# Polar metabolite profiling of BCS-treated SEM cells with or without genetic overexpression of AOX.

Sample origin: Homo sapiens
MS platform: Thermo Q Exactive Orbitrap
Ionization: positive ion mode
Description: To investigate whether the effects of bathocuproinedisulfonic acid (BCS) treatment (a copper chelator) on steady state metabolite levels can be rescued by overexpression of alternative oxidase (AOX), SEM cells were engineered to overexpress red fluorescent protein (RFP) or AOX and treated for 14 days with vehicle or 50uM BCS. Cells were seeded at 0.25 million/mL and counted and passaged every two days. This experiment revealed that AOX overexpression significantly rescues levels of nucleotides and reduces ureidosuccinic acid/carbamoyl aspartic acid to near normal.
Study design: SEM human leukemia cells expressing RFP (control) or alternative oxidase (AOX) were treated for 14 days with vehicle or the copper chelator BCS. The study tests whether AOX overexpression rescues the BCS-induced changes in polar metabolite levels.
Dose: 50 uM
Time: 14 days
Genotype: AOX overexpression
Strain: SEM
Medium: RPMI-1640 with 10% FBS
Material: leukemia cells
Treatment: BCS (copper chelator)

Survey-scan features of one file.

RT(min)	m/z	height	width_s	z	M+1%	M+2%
2.46	224.164	7.5e4	47	-	-	-
2.46	725.551	7.0e4	27	-	-	-
2.46	798.532	5.3e4	8	-	-	-
2.46	872.700	4.3e4	24	-	-	-
2.48	870.684	4.4e4	14	-	-	-
2.51	256.092	1.2e5	17	-	-	-
2.51	190.097	7.7e4	14	-	-	-
2.51	189.196	7.1e4	84	-	-	-
2.51	281.139	5.5e4	65	-	-	-
2.53	214.107	1.6e5	18	-	-	-
2.53	360.360	7.7e4	27	-	-	-
2.53	123.040	5.4e4	54	-	-	-
2.53	164.066	3.9e4	11	-	-	-
2.53	169.122	3.9e4	15	-	-	-
2.56	181.026	5.6e5	12	-	-	-
2.56	169.097	2.3e5	15	-	-	-
2.56	124.075	2.3e5	14	-	-	-
2.56	198.052	1.9e5	12	-	-	-
2.56	270.096	8.6e4	15	-	-	-
2.56	250.050	7.9e4	30	-	-	-
2.56	227.175	7.8e4	20	-	-	-
2.56	248.169	5.7e4	21	-	-	-
2.56	235.169	3.8e4	23	-	-	-
2.58	222.052	1.6e5	12	-	-	-
2.58	199.096	8.8e4	26	-	-	-
2.58	239.078	8.7e4	9	-	-	-
2.58	175.089	4.4e4	59	-	-	-
2.58	297.241	3.9e4	18	-	-	-
2.58	98.984	3.6e4	24	-	-	-
2.61	172.096	2.2e5	20	-	-	-
2.61	169.133	8.7e4	20	-	-	-
2.61	146.165	7.1e4	45	-	-	-
2.63	178.159	8.4e4	83	-	-	-
2.63	194.080	5.9e4	29	-	-	-
2.63	151.111	5.1e4	143	-	-	-
2.63	384.293	4.6e4	60	-	-	-
2.63	294.205	4.3e4	62	-	-	-
2.63	175.122	3.9e4	39	-	-	-
2.63	73.065	3.6e4	20	-	-	-
2.66	110.060	6.4e4	17	-	-	-
2.66	246.133	5.0e4	36	-	-	-
2.68	169.126	6.9e4	15	-	-	-
2.68	383.215	6.0e4	85	-	-	-
2.68	213.123	5.4e4	30	-	-	-
2.68	204.123	5.3e4	17	-	-	-
2.68	365.204	4.9e4	122	-	-	-
2.68	445.175	4.2e4	6	-	-	-
2.68	924.793	3.8e4	12	-	-	-
2.68	297.107	3.4e4	15	-	-	-
2.68	326.252	3.4e4	17	-	-	-
2.71	332.329	5.1e5	29	1	27	-
2.71	127.050	2.6e5	12	-	-	-
2.71	229.070	8.8e4	12	-	-	-
2.71	299.950	4.9e4	17	-	-	-
2.71	256.226	4.9e4	62	-	-	-
2.71	228.231	4.7e4	41	-	-	-
2.71	258.096	4.5e4	18	-	-	-
2.73	269.099	4.6e5	114	-	-	-
2.73	366.073	4.1e5	30	-	-	-
2.73	208.015	3.5e5	26	1	12	32
2.73	89.059	2.5e5	21	-	-	-
2.73	234.076	2.5e5	63	-	-	-
2.73	100.075	2.0e5	57	-	-	-
2.73	125.071	1.9e5	54	-	-	-
2.73	202.143	1.3e5	45	-	-	-
2.73	437.044	1.2e5	17	-	-	-
2.73	313.102	8.5e4	15	-	-	-
2.73	116.016	5.0e4	14	-	-	-
2.73	228.047	4.7e4	14	-	-	-
2.73	179.081	3.8e4	15	-	-	-
2.73	214.252	3.6e4	14	-	-	-
2.76	124.063	4.1e5	15	-	-	-
2.76	170.044	2.7e5	14	-	-	-
2.76	188.055	1.2e5	20	-	-	-
2.76	214.070	8.2e4	24	-	-	-
2.76	533.442	6.4e4	99	-	-	-
2.76	293.195	4.9e4	27	-	-	-
2.76	201.123	3.6e4	18	-	-	-
2.78	568.988	1.6e5	21	-	-	-
2.78	165.048	1.3e5	12	-	-	-
2.78	537.165	4.5e4	42	-	-	-
2.78	179.126	4.1e4	26	-	-	-
2.78	371.099	3.5e4	6	-	-	-
2.81	130.086	2.8e5	23	-	-	-
2.81	206.138	1.2e5	32	-	-	-
2.81	290.268	6.5e4	75	-	-	-
2.81	256.081	5.1e4	9	-	-	-
2.81	434.332	4.6e4	42	-	-	-
2.81	155.117	4.1e4	17	-	-	-
2.83	268.959	3.8e5	44	-	-	-
2.83	131.081	9.0e4	15	-	-	-
2.83	136.100	5.2e4	8	-	-	-
2.83	257.076	3.9e4	9	-	-	-
2.86	157.169	2.3e5	57	-	-	-
2.86	532.438	1.7e5	105	-	-	-
2.86	299.086	1.0e5	14	-	-	-
2.86	284.933	9.5e4	42	-	-	-
2.86	367.076	6.8e4	26	-	-	-
2.86	433.028	6.7e4	18	-	-	-
2.86	206.066	6.6e4	26	-	-	-
2.86	171.076	6.5e4	24	-	-	-
2.86	91.054	6.2e4	85	-	-	-
2.86	347.079	5.8e4	20	-	-	-
2.86	300.143	5.2e4	18	-	-	-
2.86	394.350	5.0e4	15	-	-	-
2.86	142.049	4.8e4	8	-	-	-
2.86	343.293	4.7e4	24	-	-	-
2.86	448.991	4.3e4	17	-	-	-
2.86	569.991	4.1e4	9	-	-	-
2.86	207.159	3.9e4	26	-	-	-
2.88	298.095	3.2e5	15	1	16	-
2.88	213.087	1.8e5	14	-	-	-
2.88	157.097	5.8e4	39	-	-	-
2.88	202.107	5.5e4	47	-	-	-
2.88	254.107	5.2e4	57	-	-	-
2.88	448.230	5.2e4	78	-	-	-
2.88	482.403	4.8e4	59	-	-	-
2.88	323.085	4.7e4	17	-	-	-
2.88	314.340	4.5e4	35	-	-	-
2.91	296.097	3.4e5	15	-	-	-
2.91	543.065	1.2e5	27	-	-	-
2.91	514.930	4.2e4	32	-	-	-
2.91	241.203	3.9e4	18	-	-	-
2.91	163.148	3.9e4	23	-	-	-
2.91	227.127	3.8e4	15	-	-	-
2.94	265.070	2.9e5	11	-	-	-
2.94	118.050	2.1e5	11	-	-	-
2.94	74.060	2.0e5	15	-	-	-
2.94	197.044	1.7e5	17	-	-	-
2.94	253.190	7.1e4	15	-	-	-
2.94	132.065	6.9e4	15	-	-	-
2.94	174.076	6.9e4	20	-	-	-
2.94	96.044	6.0e4	12	-	-	-
2.94	199.107	5.5e4	24	-	-	-
2.94	81.044	5.2e4	53	-	-	-
2.94	217.093	4.8e4	9	-	-	-
2.94	285.205	4.7e4	57	-	-	-
2.94	166.090	4.3e4	24	-	-	-
2.94	207.137	3.7e4	18	-	-	-
2.96	149.071	5.1e5	35	1	12	-
2.96	208.154	2.8e5	17	-	-	-
2.96	190.097	2.3e5	24	-	-	-
2.96	137.071	2.0e5	12	-	-	-
2.96	128.051	1.4e5	9	-	-	-
2.96	270.102	9.3e4	78	-	-	-
2.96	377.164	7.9e4	113	-	-	-
2.96	219.056	7.2e4	114	-	-	-
2.96	89.071	6.1e4	9	-	-	-
2.96	195.076	5.8e4	8	-	-	-
2.96	72.044	4.6e4	17	-	-	-
2.96	227.066	4.6e4	11	-	-	-
2.96	388.252	4.5e4	47	-	-	-
2.96	370.043	4.2e4	24	-	-	-
2.96	232.154	3.9e4	32	-	-	-
2.96	210.112	3.5e4	30	-	-	-
2.96	286.309	3.5e4	26	-	-	-
2.99	256.092	4.6e5	15	1	10	-
2.99	278.073	8.1e4	15	-	-	-
2.99	191.143	3.8e4	20	-	-	-
3.01	83.060	6.0e5	15	-	-	-
3.01	104.070	4.8e5	75	-	-	-
3.01	202.180	2.2e5	24	-	-	-
3.01	139.086	1.1e5	15	-	-	-
3.01	180.065	5.6e4	18	-	-	-
3.01	182.092	5.4e4	11	-	-	-
3.01	99.055	4.8e4	20	-	-	-
3.01	269.963	4.6e4	15	-	-	-
3.01	115.050	4.1e4	33	-	-	-
3.01	327.076	3.9e4	15	-	-	-
3.01	445.380	3.7e4	15	-	-	-
3.04	158.117	5.4e5	14	1	11	-
3.04	88.112	2.0e5	120	-	-	-
3.04	134.081	6.2e4	18	-	-	-
3.04	355.979	4.7e4	12	-	-	-
3.04	75.055	4.5e4	44	-	-	-
3.04	211.071	4.0e4	9	-	-	-
3.04	87.104	3.7e4	14	-	-	-
3.06	248.077	2.5e5	15	-	-	-
3.06	355.061	1.8e5	15	-	-	-
3.06	475.072	1.4e5	20	-	-	-
3.06	90.055	8.7e4	20	-	-	-
3.06	174.204	6.5e4	91	-	-	-
3.06	537.019	6.3e4	41	-	-	-
3.06	175.148	5.8e4	99	-	-	-
3.06	155.070	4.4e4	29	-	-	-
3.06	184.096	4.1e4	26	-	-	-
3.09	200.055	1.7e5	17	-	-	-
3.09	156.065	1.3e5	51	-	-	-
3.09	271.092	1.0e5	15	-	-	-
3.11	146.980	2.5e5	48	-	-	-
3.11	139.123	5.6e4	26	-	-	-
3.11	144.065	5.3e4	64	-	-	-
3.11	80.049	4.8e4	38	-	-	-
3.14	232.117	1.9e5	24	-	-	-
3.14	761.984	1.4e5	23	1	41	-
3.14	120.065	1.1e5	39	-	-	-
3.14	169.133	6.8e4	21	-	-	-
3.14	235.059	6.2e4	9	-	-	-
3.14	218.080	6.0e4	18	-	-	-
3.14	531.407	5.3e4	110	-	-	-
3.14	168.065	3.8e4	30	-	-	-
3.16	216.050	9.1e4	14	-	-	-
3.16	504.886	7.3e4	17	-	-	-
3.16	693.985	5.2e4	20	-	-	-
3.16	189.131	5.1e4	21	-	-	-
3.19	247.166	2.8e5	98	-	-	-
3.19	166.086	1.1e5	44	-	-	-
3.19	253.081	7.9e4	12	-	-	-
3.19	399.062	6.3e4	30	-	-	-
3.19	242.222	6.0e4	29	-	-	-
3.19	192.086	6.0e4	11	-	-	-
3.19	238.089	4.1e4	6	-	-	-
3.21	142.122	3.3e5	35	-	-	-
3.21	136.087	2.0e5	19	-	-	-
3.21	167.092	1.6e5	14	-	-	-
3.21	246.169	1.5e5	26	-	-	-
3.21	170.092	1.4e5	15	-	-	-
3.21	455.176	1.2e5	42	-	-	-
3.21	125.096	9.4e4	41	-	-	-
3.21	631.023	7.2e4	20	-	-	-
3.21	141.065	7.1e4	51	-	-	-
3.21	188.091	6.7e4	27	-	-	-
3.21	215.138	5.9e4	30	-	-	-
3.21	96.044	5.5e4	11	-	-	-
3.21	185.044	5.0e4	12	-	-	-
3.21	371.099	3.8e4	21	-	-	-
3.21	159.112	3.8e4	26	-	-	-
3.21	83.085	3.6e4	18	-	-	-
3.24	498.878	5.7e5	27	-	-	-
3.24	472.913	7.7e4	25	-	-	-
3.24	138.055	6.7e4	82	-	-	-
3.24	263.095	5.7e4	15	-	-	-
3.24	286.127	5.5e4	20	-	-	-
3.24	173.092	5.3e4	12	-	-	-
3.24	253.179	4.4e4	9	-	-	-
3.24	400.253	4.2e4	51	-	-	-
3.24	394.350	3.7e4	14	-	-	-
3.24	240.152	3.6e4	27	-	-	-
3.26	188.128	4.7e5	32	-	-	-
3.26	124.112	1.7e5	32	-	-	-
3.26	500.874	1.5e5	25	-	-	-
3.26	250.093	1.1e5	15	-	-	-
3.26	97.076	1.0e5	16	-	-	-
3.26	142.061	6.4e4	8	-	-	-
3.26	204.086	4.2e4	15	-	-	-
3.26	84.044	3.5e4	9	-	-	-
3.29	313.102	2.2e5	16	-	-	-
3.29	942.810	1.2e5	18	1	35	45
3.29	200.091	7.0e4	19	-	-	-
3.29	187.071	6.1e4	16	-	-	-
3.29	135.080	6.1e4	39	-	-	-
3.29	140.070	4.7e4	24	-	-	-
3.29	174.148	4.5e4	27	-	-	-
3.29	207.017	4.4e4	18	-	-	-
3.29	167.033	4.4e4	27	-	-	-
3.29	137.096	4.1e4	36	-	-	-
3.29	205.190	3.7e4	10	-	-	-
3.31	203.175	1.5e5	39	-	-	-
3.31	594.039	1.5e5	16	-	-	-
3.31	243.111	1.4e5	13	-	-	-
3.31	499.881	9.9e4	30	-	-	-
3.31	926.816	9.6e4	18	-	-	-
3.31	502.242	7.5e4	87	-	-	-
3.31	284.294	5.4e4	26	-	-	-
3.31	164.067	5.2e4	44	-	-	-
3.31	297.106	4.6e4	24	-	-	-
3.34	239.175	2.4e5	15	-	-	-
3.34	154.086	8.5e4	66	-	-	-
3.34	270.154	7.5e4	42	-	-	-
3.34	336.325	5.7e4	159	-	-	-
3.34	555.923	5.6e4	21	-	-	-
3.34	150.112	4.3e4	14	-	-	-
3.34	526.430	3.9e4	18	-	-	-
3.34	326.252	3.7e4	9	-	-	-
3.36	240.086	4.0e5	19	1	13	-
3.36	253.127	1.2e5	38	-	-	-
3.36	325.101	1.1e5	28	-	-	-
3.36	913.842	1.1e5	21	1	54	-
3.36	154.044	1.0e5	100	-	-	-
3.36	97.652	8.7e4	9	-	-	-
3.36	126.055	7.2e4	36	-	-	-
3.36	160.096	5.7e4	94	-	-	-
3.36	932.826	5.3e4	16	-	-	-
3.36	290.122	5.1e4	18	-	-	-
3.36	162.076	5.0e4	16	-	-	-
3.39	662.017	1.8e5	24	-	-	-
3.39	895.845	1.1e5	19	-	-	-
3.39	721.500	1.0e5	80	1	54	-
3.39	600.057	7.5e4	25	-	-	-
3.39	148.096	6.3e4	52	-	-	-
3.39	124.075	6.0e4	19	-	-	-
3.39	193.001	5.2e4	34	-	-	-
3.39	293.195	5.1e4	26	-	-	-
3.39	235.153	3.5e4	7	-	-	-
3.41	900.852	1.0e5	18	-	-	-
3.41	272.060	8.8e4	9	-	-	-
3.41	255.097	5.7e4	10	-	-	-
3.41	187.107	5.0e4	15	-	-	-
3.41	73.064	4.6e4	28	-	-	-
3.41	927.818	4.5e4	13	-	-	-
3.41	601.051	4.2e4	19	-	-	-
3.41	273.206	4.1e4	24	-	-	-
3.41	173.164	4.1e4	42	-	-	-
3.44	912.840	2.8e5	22	-	-	-
3.44	136.061	2.4e5	18	-	-	-
3.44	147.076	1.1e5	19	-	-	-
3.44	327.046	6.9e4	12	-	-	-
3.44	249.184	6.4e4	189	-	-	-
3.44	533.016	5.0e4	21	-	-	-
3.44	309.169	4.7e4	12	-	-	-
3.44	73.028	4.2e4	10	-	-	-
3.44	227.211	3.8e4	28	-	-	-
3.46	139.086	1.6e5	10	-	-	-
3.46	329.096	1.5e5	16	-	-	-
3.46	137.071	1.4e5	18	-	-	-
3.46	896.840	1.1e5	22	-	-	-
3.46	125.107	6.9e4	18	-	-	-
3.46	279.057	6.6e4	30	-	-	-
3.46	116.070	6.5e4	50	-	-	-
3.46	344.205	6.5e4	87	-	-	-
3.46	158.190	5.8e4	15	-	-	-
3.46	97.101	5.6e4	7	-	-	-
3.46	524.956	5.5e4	24	-	-	-
3.46	123.091	5.4e4	18	-	-	-
3.46	168.084	4.4e4	22	-	-	-
3.46	169.097	4.4e4	18	-	-	-
3.46	165.091	4.2e4	30	-	-	-
3.46	242.211	4.0e4	34	-	-	-
3.46	147.080	3.6e4	16	-	-	-
3.49	894.843	2.5e5	21	-	-	-
3.49	599.054	2.5e5	28	-	-	-
3.49	97.652	1.1e5	13	-	-	-
3.49	393.063	1.1e5	12	-	-	-
3.49	169.060	8.3e4	16	-	-	-
3.49	343.003	7.1e4	28	-	-	-
3.49	485.902	5.4e4	24	-	-	-
3.49	461.205	5.3e4	62	-	-	-
3.49	559.995	4.7e4	40	-	-	-
3.49	279.092	4.4e4	36	-	-	-
3.49	116.143	3.9e4	24	-	-	-
3.49	282.115	3.5e4	22	-	-	-
3.51	290.086	4.3e5	16	-	-	-
3.51	905.887	2.8e5	25	1	41	40
3.51	347.143	1.7e5	16	-	-	-
3.51	157.072	1.2e5	15	-	-	-
3.51	877.909	8.2e4	25	-	-	-
3.51	241.059	7.0e4	41	-	-	-
3.51	159.185	6.4e4	85	-	-	-
3.51	528.909	5.7e4	15	-	-	-
3.51	186.088	5.2e4	16	-	-	-
3.51	525.951	5.1e4	19	-	-	-
3.51	121.076	4.1e4	18	-	-	-
3.53	523.954	2.5e5	27	-	-	-
3.53	532.013	2.3e5	27	-	-	-
3.53	269.210	1.2e5	111	-	-	-
3.53	306.080	7.9e4	16	-	-	-
3.53	276.194	7.7e4	93	-	-	-
3.53	529.013	7.5e4	9	-	-	-
3.53	186.076	6.1e4	53	-	-	-
3.53	81.044	6.1e4	63	-	-	-
3.53	228.231	5.3e4	28	-	-	-
3.53	85.028	4.4e4	13	-	-	-
3.53	549.952	4.1e4	16	-	-	-
3.53	153.065	4.1e4	55	-	-	-
3.53	84.044	4.0e4	29	-	-	-
3.56	201.086	1.8e5	18	-	-	-
3.56	469.905	1.2e5	25	-	-	-
3.56	461.357	9.8e4	42	-	-	-
3.56	271.044	8.3e4	18	-	-	-
3.56	245.193	8.2e4	19	-	-	-
3.56	548.009	7.2e4	25	-	-	-
3.56	470.898	6.7e4	16	-	-	-
3.56	311.184	6.3e4	33	-	-	-
3.56	368.423	5.6e4	129	-	-	-
3.56	141.091	5.5e4	19	-	-	-
3.56	288.070	4.9e4	18	-	-	-
3.56	204.122	4.8e4	40	-	-	-
3.56	327.076	4.3e4	27	-	-	-
3.56	174.112	4.2e4	9	-	-	-
3.56	770.558	3.9e4	9	-	-	-
3.58	421.333	1.8e5	172	-	-	-
3.58	480.947	1.5e5	63	-	-	-
3.58	647.454	1.2e5	147	-	-	-
3.58	385.047	1.1e5	24	-	-	-
3.58	315.087	1.1e5	15	-	-	-
3.58	139.050	8.2e4	93	-	-	-
3.58	442.910	8.1e4	34	-	-	-
3.58	134.060	7.9e4	12	-	-	-
3.58	183.076	6.0e4	21	-	-	-
3.58	297.241	5.4e4	25	-	-	-
3.58	454.923	5.4e4	16	-	-	-
3.58	267.195	5.2e4	82	-	-	-
3.58	609.912	4.4e4	12	-	-	-
3.58	557.990	4.4e4	19	-	-	-
3.58	155.070	4.1e4	29	-	-	-
3.58	169.122	4.1e4	19	-	-	-
3.58	350.325	3.9e4	16	-	-	-
3.61	152.070	3.8e5	15	-	-	-
3.61	127.086	2.8e5	25	-	-	-
3.61	445.731	7.6e4	7	-	-	-
